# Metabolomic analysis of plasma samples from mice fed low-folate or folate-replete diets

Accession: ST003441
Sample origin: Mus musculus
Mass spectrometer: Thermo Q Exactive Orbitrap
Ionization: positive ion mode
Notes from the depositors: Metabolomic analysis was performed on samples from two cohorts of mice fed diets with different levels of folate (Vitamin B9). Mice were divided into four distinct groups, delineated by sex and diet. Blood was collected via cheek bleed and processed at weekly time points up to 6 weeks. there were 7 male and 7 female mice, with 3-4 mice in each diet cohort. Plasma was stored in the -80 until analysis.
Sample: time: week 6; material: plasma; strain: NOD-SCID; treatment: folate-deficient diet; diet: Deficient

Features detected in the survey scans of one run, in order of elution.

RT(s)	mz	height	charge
377	291.155	5.3e5	-
377	130.159	3.5e5	-
377	781.553	2.8e5	-
377	835.076	2.5e5	-
377	896.445	2.3e5	-
377	135.143	2.3e5	-
377	84.508	2.1e5	-
377	116.115	1.3e5	-
378	118.051	6.7e5	-
378	734.568	4.7e5	-
378	150.052	3.4e5	-
378	232.129	2.2e5	-
378	460.149	2.2e5	-
378	140.118	1.8e5	-
378	227.102	1.5e5	-
379	134.081	5.0e5	-
379	135.107	3.6e5	-
379	732.553	3.0e5	-
379	913.139	2.2e5	-
379	855.447	2.1e5	-
379	133.036	2.0e5	-
380	205.087	8.6e5	-
380	809.586	6.4e5	-
380	115.054	5.9e5	-
380	308.046	2.5e5	-
380	416.028	2.2e5	-
380	186.160	2.0e5	-
381	184.073	8.5e5	-
381	188.082	5.8e5	-
381	87.026	4.5e5	-
381	253.006	3.8e5	-
381	74.023	3.3e5	-
381	110.071	3.1e5	-
381	205.110	3.0e5	-
381	250.064	2.9e5	-
381	144.044	2.5e5	-
381	773.587	1.6e5	-
381	105.052	1.5e5	-
381	362.137	1.3e5	-
382	189.067	7.6e5	-
382	117.057	7.3e5	-
382	140.044	6.8e5	-
382	416.184	6.4e5	-
382	134.031	4.1e5	-
382	188.100	2.7e5	-
382	84.081	2.6e5	-
382	896.112	2.6e5	-
382	211.980	2.5e5	-
382	155.075	2.2e5	-
382	108.060	1.8e5	-
382	91.040	1.6e5	-
382	380.173	1.3e5	-
384	812.613	1.0e6	-
384	212.105	6.2e5	-
384	84.396	2.2e5	-
384	421.200	2.0e5	-
384	111.059	1.9e5	-
384	422.184	1.9e5	-
384	91.054	1.8e5	-
384	90.066	1.6e5	-
384	219.195	1.4e5	-
384	77.038	1.1e5	-
384	370.355	1.0e5	-
385	142.065	9.2e5	-
385	150.065	5.7e5	-
385	84.285	4.7e5	-
385	813.682	3.8e5	-
385	157.072	2.4e5	-
385	255.005	2.0e5	-
385	87.511	1.8e5	-
385	757.554	1.6e5	-
385	642.335	1.5e5	-
386	834.599	1.2e6	-
386	117.057	9.6e5	-
386	206.095	8.2e5	-
386	431.169	4.1e5	-
386	765.226	3.5e5	1
386	87.399	3.3e5	-
386	150.010	3.2e5	-
386	833.586	2.4e5	-
386	194.022	2.2e5	-
386	283.074	2.1e5	-
386	475.133	2.1e5	-
386	136.108	1.6e5	-
386	199.169	1.5e5	-
387	762.589	7.7e5	-
387	189.067	7.5e5	-
387	107.065	4.1e5	-
387	265.155	3.5e5	-
387	267.134	3.0e5	-
387	166.053	2.2e5	-
387	811.665	1.8e5	-
387	117.070	1.7e5	-
388	160.076	7.0e5	-
388	188.140	6.8e5	-
388	813.618	5.2e5	-
388	205.176	3.3e5	-
388	123.964	2.9e5	-
388	84.508	2.4e5	-
388	81.045	2.1e5	-
388	427.040	1.6e5	-
389	155.045	5.1e5	-
389	124.059	2.8e5	-
389	283.140	1.9e5	-
389	74.096	1.8e5	-
389	800.614	1.6e5	-
389	97.076	1.5e5	-
389	86.951	1.4e5	-
389	118.061	1.2e5	-
389	89.038	1.2e5	-
391	212.084	7.4e5	-
391	821.268	4.8e5	1
391	832.583	4.2e5	-
391	837.615	1.3e5	-
391	262.128	1.2e5	-
392	835.603	7.8e5	-
392	312.111	6.1e5	-
392	212.177	3.8e5	-
392	135.107	3.6e5	-
392	87.399	3.1e5	-
392	135.143	2.2e5	-
392	835.410	2.1e5	-
392	318.125	1.7e5	-
392	171.109	1.2e5	-
392	447.347	9.8e4	-
393	212.106	7.0e5	-
393	121.966	4.8e5	-
393	188.001	4.1e5	-
393	188.058	3.6e5	-
393	212.011	3.0e5	-
393	205.018	2.0e5	-
393	855.698	1.7e5	-
393	203.139	1.7e5	-
393	176.128	1.5e5	-
393	226.107	1.3e5	-
393	114.066	1.2e5	-
393	219.174	1.1e5	-
393	101.071	9.4e4	-
394	282.119	1.1e6	-
394	752.517	1.7e5	-
394	334.093	1.7e5	-
394	814.684	1.5e5	-
394	265.035	1.5e5	-
394	153.132	1.4e5	-
394	170.093	9.1e4	-
395	820.265	9.0e5	-
395	400.244	3.4e5	-
395	188.141	2.7e5	-
395	497.133	2.2e5	-
395	150.077	1.4e5	-
395	150.121	1.3e5	-
396	365.207	3.8e5	-
396	214.144	2.3e5	-
396	312.120	1.8e5	-
396	393.177	1.8e5	-
396	252.109	1.8e5	-
396	835.743	1.7e5	-
398	215.094	3.9e5	-
398	145.986	3.4e5	-
398	753.090	1.6e5	-
398	206.095	1.3e5	-
398	172.097	1.1e5	-
398	251.000	9.2e4	-
399	878.605	5.0e5	-
399	747.271	1.2e5	-
399	245.161	1.2e5	-
399	96.064	9.2e4	-
400	172.060	5.2e5	-
400	455.181	4.5e5	-
400	212.015	3.5e5	-
400	199.064	2.3e5	-
401	204.087	4.3e5	-
401	126.055	3.2e5	-
401	130.061	2.7e5	-
401	129.066	2.4e5	-
401	222.097	2.0e5	-
401	232.174	1.9e5	-
401	871.275	1.5e5	-
401	212.073	1.2e5	-
401	147.076	9.3e4	-
401	222.113	9.0e4	-
402	266.075	6.7e5	-
402	487.178	6.2e5	1
402	877.769	5.4e5	-
402	103.955	4.5e5	-
402	144.066	3.7e5	-
402	186.076	2.8e5	-
402	811.665	1.3e5	-
404	168.069	5.8e5	-
404	193.095	2.3e5	-
404	913.139	1.4e5	-
404	135.144	1.1e5	-
404	396.916	1.1e5	-
404	146.977	9.1e4	-
405	138.055	9.5e5	-
405	90.091	9.4e5	-
405	214.099	8.4e5	1
405	211.069	7.6e5	-
405	150.113	5.1e5	-
405	196.072	4.0e5	-
